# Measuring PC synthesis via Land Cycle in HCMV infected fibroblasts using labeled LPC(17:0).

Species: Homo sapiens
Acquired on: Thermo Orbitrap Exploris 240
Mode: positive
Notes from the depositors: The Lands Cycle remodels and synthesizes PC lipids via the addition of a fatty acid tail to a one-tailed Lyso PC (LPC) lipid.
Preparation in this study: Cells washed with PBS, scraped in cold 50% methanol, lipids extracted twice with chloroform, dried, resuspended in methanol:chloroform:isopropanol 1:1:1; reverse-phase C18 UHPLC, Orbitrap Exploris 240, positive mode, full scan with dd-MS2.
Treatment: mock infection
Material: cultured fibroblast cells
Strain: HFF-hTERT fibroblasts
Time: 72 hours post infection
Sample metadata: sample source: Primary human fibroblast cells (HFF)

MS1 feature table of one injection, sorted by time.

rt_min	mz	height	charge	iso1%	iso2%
6.01	409.329	2.8e5	-	-	-
6.01	369.336	1.9e5	-	-	-
6.01	889.498	1.8e5	1	60	-
6.01	967.631	1.7e5	1	48	-
6.01	387.347	1.4e5	-	-	-
6.01	427.282	1.2e5	1	45	-
6.01	911.479	9.6e4	-	-	-
6.01	484.384	8.1e4	-	-	-
6.01	465.355	8.0e4	-	-	-
6.01	841.497	5.5e4	-	-	-
6.03	323.226	2.2e5	-	-	-
6.03	329.243	2.0e5	-	-	-
6.03	459.200	1.7e5	-	-	-
6.03	621.629	1.6e5	-	-	-
6.03	750.600	1.6e5	-	-	-
6.03	397.230	1.0e5	-	-	-
6.03	612.163	9.5e4	-	-	-
6.03	629.479	9.2e4	-	-	-
6.03	268.263	8.2e4	-	-	-
6.03	341.236	7.7e4	-	-	-
6.03	697.466	7.5e4	-	-	-
6.03	527.188	7.0e4	-	-	-
6.03	762.527	5.9e4	-	-	-
6.03	382.171	5.5e4	-	-	-
6.03	767.482	5.4e4	-	-	-
6.03	576.417	4.9e4	-	-	-
6.04	423.214	2.7e5	-	-	-
6.04	383.283	2.0e5	-	-	-
6.04	975.744	2.0e5	1	53	-
6.04	303.305	1.9e5	-	-	-
6.04	391.213	1.6e5	-	-	-
6.04	616.463	1.6e5	-	-	-
6.04	1156.738	1.5e5	-	-	-
6.04	593.598	1.4e5	1	43	-
6.04	760.548	1.4e5	1	56	-
6.04	836.542	1.3e5	1	37	-
6.04	708.489	1.2e5	-	-	-
6.04	1178.717	1.0e5	-	-	-
6.04	818.590	1.0e5	-	-	-
6.04	425.447	9.6e4	-	-	-
6.04	397.415	9.4e4	-	-	-
6.04	743.483	8.8e4	-	-	-
6.04	296.295	8.1e4	-	-	-
6.04	240.232	5.4e4	-	-	-
6.04	236.173	5.3e4	-	-	-
6.06	911.749	4.7e5	1	46	25
6.06	606.449	4.1e5	1	33	-
6.06	489.313	3.2e5	1	48	-
6.06	878.779	2.8e5	1	48	21
6.06	640.551	2.3e5	1	45	-
6.06	541.446	1.8e5	1	52	-
6.06	585.483	1.6e5	1	40	-
6.06	523.299	1.6e5	1	54	-
6.06	376.297	1.5e5	-	-	-
6.06	433.250	9.0e4	-	-	-
6.06	756.515	8.3e4	-	-	-
6.06	792.574	8.1e4	-	-	-
6.06	900.761	7.9e4	-	-	-
6.06	674.475	7.2e4	-	-	-
6.06	793.577	6.7e4	-	-	-
6.06	531.462	6.6e4	-	-	-
6.06	602.447	6.2e4	-	-	-
6.06	276.196	5.6e4	-	-	-
6.06	784.547	5.4e4	-	-	-
6.06	822.621	4.8e4	-	-	-
6.07	600.519	6.6e5	1	36	9
6.07	734.532	1.9e5	1	57	-
6.07	497.382	9.9e4	-	-	-
6.07	1103.867	7.0e4	-	-	-
6.07	621.386	5.7e4	-	-	-
6.07	409.162	5.4e4	-	-	-
6.07	840.573	5.3e4	1	53	-
6.07	399.366	4.8e4	-	-	-
6.08	579.402	6.3e5	1	39	-
6.08	425.339	1.4e5	-	-	-
6.08	953.704	1.3e5	1	58	-
6.08	631.415	1.3e5	1	49	-
6.08	385.347	1.3e5	-	-	-
6.08	772.548	1.2e5	1	49	-
6.08	886.557	1.0e5	-	-	-
6.08	1030.548	7.7e4	-	-	-
6.08	1044.642	6.9e4	-	-	-
6.08	788.579	6.5e4	-	-	-
6.08	367.336	5.8e4	-	-	-
6.08	648.405	5.8e4	-	-	-
6.10	425.362	4.5e5	1	30	-
6.10	931.717	2.7e5	1	71	-
6.10	650.475	2.1e5	1	39	-
6.10	673.527	2.1e5	1	42	-
6.10	1022.661	1.4e5	1	39	-
6.10	674.504	1.4e5	1	35	-
6.10	546.488	9.6e4	1	38	-
6.10	338.284	6.6e4	-	-	-
6.10	796.547	5.9e4	1	47	-
6.10	718.535	4.8e4	-	-	-
6.11	969.791	2.5e5	1	60	-
6.11	720.517	9.8e4	1	68	-
6.11	1243.751	7.2e4	-	-	-
6.11	440.358	6.5e4	-	-	-
6.11	741.551	5.9e4	-	-	-
6.11	819.593	5.2e4	-	-	-
6.11	335.279	4.7e4	-	-	-
6.12	719.569	3.9e5	1	43	10
6.12	812.542	2.9e5	1	52	-
6.12	769.498	2.0e5	1	73	-
6.12	817.498	1.8e5	1	63	-
6.12	764.543	1.4e5	1	56	-
6.12	839.480	1.2e5	-	-	-
6.12	791.480	1.1e5	1	50	-
6.12	747.517	1.0e5	1	65	-
6.12	371.101	9.1e4	-	-	-
6.12	590.433	8.4e4	-	-	-
6.12	747.536	7.9e4	-	-	-
6.12	311.258	6.3e4	-	-	-
6.12	399.264	5.1e4	-	-	-
6.14	1027.833	1.0e5	1	62	-
6.14	678.506	7.0e4	-	-	-
6.14	514.421	6.2e4	-	-	-
6.14	790.595	5.6e4	-	-	-
6.15	632.465	7.1e4	1	54	-
6.15	708.517	6.2e4	-	-	-
6.15	891.511	5.1e4	-	-	-
6.17	887.692	2.4e5	1	63	-
6.17	934.639	2.0e5	1	61	20
6.17	986.522	1.0e5	-	-	-
6.17	658.480	6.3e4	-	-	-
6.18	1227.757	5.8e5	1	74	28
6.18	1249.739	5.1e5	1	68	28
6.18	1244.784	1.2e5	1	91	-
6.18	388.342	9.0e4	-	-	-
6.18	708.563	8.0e4	-	-	-
6.18	393.298	7.1e4	-	-	-
6.18	227.201	6.9e4	-	-	-
6.19	774.564	3.7e5	1	47	-
6.19	661.528	1.1e5	1	38	-
6.19	463.353	8.3e4	-	-	-
6.19	691.538	6.6e4	1	51	-
6.19	831.574	5.9e4	-	-	-
6.19	532.436	5.8e4	-	-	-
6.19	586.438	5.5e4	-	-	-
6.21	850.250	6.0e5	1	81	55
6.21	865.495	4.2e5	1	50	-
6.21	506.420	3.9e5	1	33	-
6.21	385.274	1.8e5	1	27	-
6.21	803.521	1.2e5	1	62	-
6.21	549.488	1.2e5	1	58	-
6.21	544.457	1.1e5	1	30	-
6.21	679.598	1.1e5	1	47	-
6.21	933.483	9.0e4	1	63	-
6.21	457.271	8.7e4	-	-	-
6.21	518.420	8.4e4	1	40	-
6.21	831.499	7.9e4	1	62	-
6.21	826.543	6.7e4	-	-	-
6.21	342.272	6.6e4	-	-	-
6.21	869.510	6.5e4	-	-	-
6.21	523.339	6.0e4	-	-	-
6.21	922.651	5.2e4	-	-	-
6.22	676.491	4.6e5	1	39	8
6.22	821.532	3.5e5	1	45	14
6.22	750.564	3.4e5	1	40	15
6.22	226.253	1.6e5	-	-	-
6.22	275.164	6.7e4	-	-	-
6.22	820.517	5.2e4	-	-	-
6.22	599.428	5.1e4	-	-	-
6.22	725.365	4.8e4	-	-	-
6.23	843.666	2.5e5	1	61	-
6.23	790.558	2.4e5	1	47	-
6.23	795.514	2.0e5	1	47	-
6.23	762.564	1.3e5	-	-	-
6.23	773.532	7.5e4	1	49	-
6.23	337.274	5.2e4	-	-	-
6.25	1040.672	5.0e5	1	58	24
6.25	507.365	4.0e5	-	-	-
6.25	1062.654	2.9e5	1	52	16
6.25	1181.751	2.6e5	1	66	19
6.25	1203.733	1.6e5	1	62	-
6.26	503.414	3.3e5	-	-	-
6.26	209.117	3.3e5	-	-	-
6.26	942.496	1.3e5	1	52	-
6.26	721.585	1.2e5	1	45	-
6.26	814.559	1.1e5	1	40	-
6.26	745.498	7.0e4	-	-	-
6.26	566.418	5.7e4	-	-	-
6.26	778.559	5.2e4	-	-	-
6.28	717.554	3.0e5	1	40	-
6.28	716.229	2.1e5	1	53	33
6.28	783.514	8.0e4	-	-	-
6.28	739.536	6.4e4	1	76	-
6.28	738.609	5.7e4	-	-	-
6.28	493.386	5.6e4	-	-	-
6.29	575.503	2.9e5	1	40	-
6.29	857.514	2.7e5	1	52	-
6.29	664.491	2.2e5	1	44	-
6.29	841.577	9.5e4	-	-	-
6.29	421.329	6.6e4	-	-	-
6.29	581.454	6.6e4	-	-	-
6.30	804.611	3.4e5	1	41	18
6.30	852.558	2.6e5	1	42	-
6.30	722.533	1.6e5	-	-	-
6.30	845.529	1.4e5	1	60	-
6.30	905.514	1.4e5	1	55	-
6.30	900.558	1.4e5	1	61	-
6.30	835.532	1.3e5	1	49	-
6.30	864.574	1.2e5	1	47	-
6.30	801.583	1.2e5	-	-	-
6.30	879.495	9.2e4	1	61	-
6.30	623.503	7.6e4	-	-	-
6.30	869.529	7.2e4	1	60	-
6.30	387.264	7.1e4	-	-	-
6.30	867.513	6.8e4	-	-	-
6.30	687.543	5.1e4	-	-	-
6.30	399.347	4.9e4	-	-	-
6.32	799.640	2.3e5	1	59	-
6.32	903.495	1.7e5	1	49	-
6.33	876.558	5.3e5	1	62	-
6.33	881.514	4.7e5	1	56	-
6.33	599.503	3.6e5	1	41	-
6.33	859.532	2.5e5	1	46	-
6.33	508.369	1.4e5	-	-	-
6.33	1104.618	1.0e5	1	61	-
6.33	471.405	6.6e4	-	-	-
6.33	588.511	5.2e4	-	-	-
6.34	766.559	3.0e5	1	55	-
6.34	721.645	2.9e5	1	56	16
6.34	341.269	2.7e5	-	-	-
6.34	1090.666	2.6e5	1	72	-
6.34	313.274	2.1e5	-	-	-
6.34	1072.655	1.8e5	1	58	-
6.34	572.488	1.8e5	1	54	-
6.34	1114.646	1.4e5	1	40	-
6.34	1006.665	1.3e5	-	-	-
6.34	535.455	1.3e5	-	-	-
6.34	1062.633	1.1e5	1	71	-
6.34	1041.703	1.1e5	-	-	-
6.34	680.522	9.9e4	1	45	-
6.34	1108.630	8.0e4	-	-	-
6.34	520.509	7.4e4	-	-	-
6.34	566.454	7.1e4	-	-	-
6.34	1131.637	6.9e4	-	-	-
6.34	252.269	6.9e4	-	-	-
6.34	504.417	5.7e4	-	-	-
6.34	453.394	5.4e4	-	-	-
6.34	796.650	5.3e4	-	-	-
6.36	771.514	6.6e5	1	40	-
6.36	749.532	2.7e5	1	39	-
6.36	793.496	2.4e5	1	50	-
6.36	395.349	1.4e5	-	-	-
6.36	705.554	8.6e4	1	68	-
6.36	861.483	7.6e4	-	-	-
6.36	731.522	7.3e4	-	-	-
6.36	786.564	5.4e4	1	73	-
6.36	850.652	5.0e4	-	-	-
6.37	433.331	5.6e5	1	32	6
6.37	816.574	1.1e5	1	47	-
6.37	898.469	9.1e4	-	-	-
6.37	931.530	8.6e4	1	73	-
6.37	878.618	8.5e4	1	57	-
6.37	373.368	7.1e4	-	-	-
6.37	563.503	4.7e4	-	-	-
6.38	534.452	3.3e5	-	-	-
6.38	926.574	1.2e5	1	76	-
6.38	765.512	1.2e5	1	36	-
6.38	900.600	7.7e4	-	-	-
6.38	686.182	6.0e4	-	-	-
6.38	425.339	5.4e4	-	-	-
6.38	770.531	5.1e4	-	-	-
6.40	885.548	4.8e5	1	60	17
6.40	929.511	4.2e5	1	50	-
6.40	455.313	2.5e5	1	29	-
6.40	755.614	2.0e5	-	-	-
6.40	986.668	5.5e4	-	-	-
6.41	997.498	8.1e4	1	52	-
6.41	699.255	7.4e4	-	-	-
6.41	385.346	5.6e4	-	-	-
6.43	724.489	6.1e4	1	64	-
6.43	735.572	5.5e4	-	-	-
6.44	819.511	6.0e5	1	44	12
6.44	748.548	4.5e5	1	47	-
6.44	757.537	2.3e5	1	37	-
6.44	887.498	1.4e5	1	47	-
6.44	437.360	1.0e5	-	-	-
6.44	876.667	1.0e5	1	52	-
6.44	421.365	9.0e4	-	-	-
6.44	397.367	6.7e4	-	-	-
6.44	933.526	6.4e4	-	-	-
6.44	788.615	6.3e4	-	-	-
6.44	823.526	5.4e4	-	-	-
6.45	608.465	2.6e5	1	44	-
6.45	959.749	2.2e5	1	59	-
6.45	881.481	6.3e4	-	-	-
6.45	760.548	5.3e4	-	-	-
6.45	813.494	5.2e4	-	-	-
6.45	589.519	4.7e4	-	-	-
6.47	690.506	4.1e5	1	39	9
6.47	634.480	2.6e5	-	-	-
6.47	568.457	2.3e5	1	45	-
6.47	738.564	1.9e5	1	50	-
6.47	734.496	1.4e5	1	39	-
6.47	791.528	1.4e5	1	43	23
6.47	681.515	8.7e4	-	-	-
6.47	756.477	8.5e4	1	48	-
6.47	871.529	8.0e4	-	-	-
6.47	866.574	6.2e4	-	-	-
6.47	955.527	5.1e4	-	-	-
6.48	1026.692	5.5e5	1	59	23
6.48	1048.674	3.3e5	1	59	-
6.48	928.590	1.4e5	-	-	-
6.48	706.538	1.1e5	1	48	-
6.48	933.545	9.7e4	-	-	-
6.48	854.443	8.0e4	-	-	-
6.48	388.355	6.1e4	-	-	-
6.48	592.470	5.7e4	-	-	-
6.49	662.475	2.5e5	1	40	-
6.49	801.552	1.5e5	-	-	-
6.49	684.457	9.3e4	-	-	-
6.49	842.589	6.4e4	-	-	-
6.49	562.519	6.1e4	-	-	-
6.49	662.499	5.0e4	-	-	-
6.51	700.488	3.2e5	-	-	-
6.51	808.510	2.2e5	-	-	-
6.51	240.269	1.6e5	-	-	-
6.51	640.587	1.5e5	1	50	-
6.51	635.484	1.3e5	-	-	-
6.51	704.567	1.2e5	-	-	-
6.51	890.573	1.2e5	1	88	-
6.51	721.586	7.9e4	-	-	-
6.51	799.567	7.6e4	-	-	-
6.51	844.613	7.6e4	-	-	-
6.51	873.548	6.9e4	-	-	-
6.51	737.552	6.0e4	-	-	-
6.51	852.475	5.8e4	-	-	-
6.52	925.269	4.8e5	1	86	39
6.52	924.268	4.5e5	-	-	-
6.52	463.378	1.9e5	-	-	-
6.52	895.529	1.3e5	1	51	-
6.52	445.368	1.2e5	-	-	-
6.52	708.553	1.1e5	1	35	-
6.52	830.493	1.0e5	-	-	-
6.52	736.548	7.9e4	-	-	-
6.52	825.582	7.3e4	-	-	-
6.52	781.540	6.1e4	-	-	-
6.52	768.475	5.9e4	-	-	-
6.52	785.513	5.1e4	-	-	-
6.52	782.568	5.1e4	-	-	-
6.52	778.585	4.8e4	-	-	-
6.54	915.723	2.0e5	1	68	-
6.54	803.598	1.9e5	-	-	-
6.54	699.541	1.8e5	1	41	-
6.54	1038.692	1.4e5	1	61	-
6.54	738.623	9.3e4	-	-	-
6.54	1061.677	7.7e4	-	-	-
6.54	613.181	6.6e4	3	135	-
6.55	760.511	1.4e5	-	-	-
6.55	536.504	1.1e5	1	37	-
6.55	809.514	9.6e4	-	-	-
6.55	1060.674	6.2e4	-	-	-
6.55	722.589	4.7e4	-	-	-
6.56	854.574	6.7e5	1	51	13
6.56	883.530	6.0e5	1	47	-
6.56	878.574	5.8e5	1	53	-
6.56	601.519	5.2e5	1	48	-
6.56	837.547	4.1e5	1	52	-
6.56	881.511	3.2e5	1	45	-
6.56	861.549	3.0e5	1	37	-
6.56	823.545	2.7e5	1	39	-
6.56	818.590	2.2e5	1	51	-
6.56	905.511	2.2e5	1	58	-
6.56	806.553	1.1e5	-	-	-
6.56	730.527	1.0e5	-	-	-
6.56	401.279	9.7e4	-	-	-
6.56	949.499	7.4e4	-	-	-
6.56	830.590	6.1e4	-	-	-
6.56	365.305	6.0e4	-	-	-
6.58	741.551	3.6e5	1	40	-
6.58	548.504	1.7e5	-	-	-
6.58	469.365	1.6e5	1	42	-
6.58	801.563	1.0e5	1	54	-
6.58	779.527	9.0e4	-	-	-
6.58	938.667	5.9e4	-	-	-
6.58	831.497	4.7e4	-	-	-
6.59	711.540	6.2e5	1	46	-
6.59	802.595	3.5e5	-	-	-
6.59	528.404	9.7e4	-	-	-
6.59	761.515	9.7e4	-	-	-
6.59	758.472	7.9e4	-	-	-
6.59	448.350	6.6e4	-	-	-
6.59	718.528	6.3e4	-	-	-
6.59	784.462	6.0e4	-	-	-
6.60	512.504	2.1e5	1	42	-
6.60	736.490	2.0e5	1	41	-
6.60	716.567	1.6e5	-	-	-
6.60	750.504	9.3e4	-	-	-
6.60	562.519	9.2e4	-	-	-
6.60	472.355	6.9e4	-	-	-
6.60	764.578	5.8e4	-	-	-
6.60	460.306	5.2e4	-	-	-
6.60	809.538	5.0e4	-	-	-
6.62	738.549	2.2e5	-	-	-
6.62	698.556	1.3e5	-	-	-
6.62	1209.783	1.1e5	1	70	-
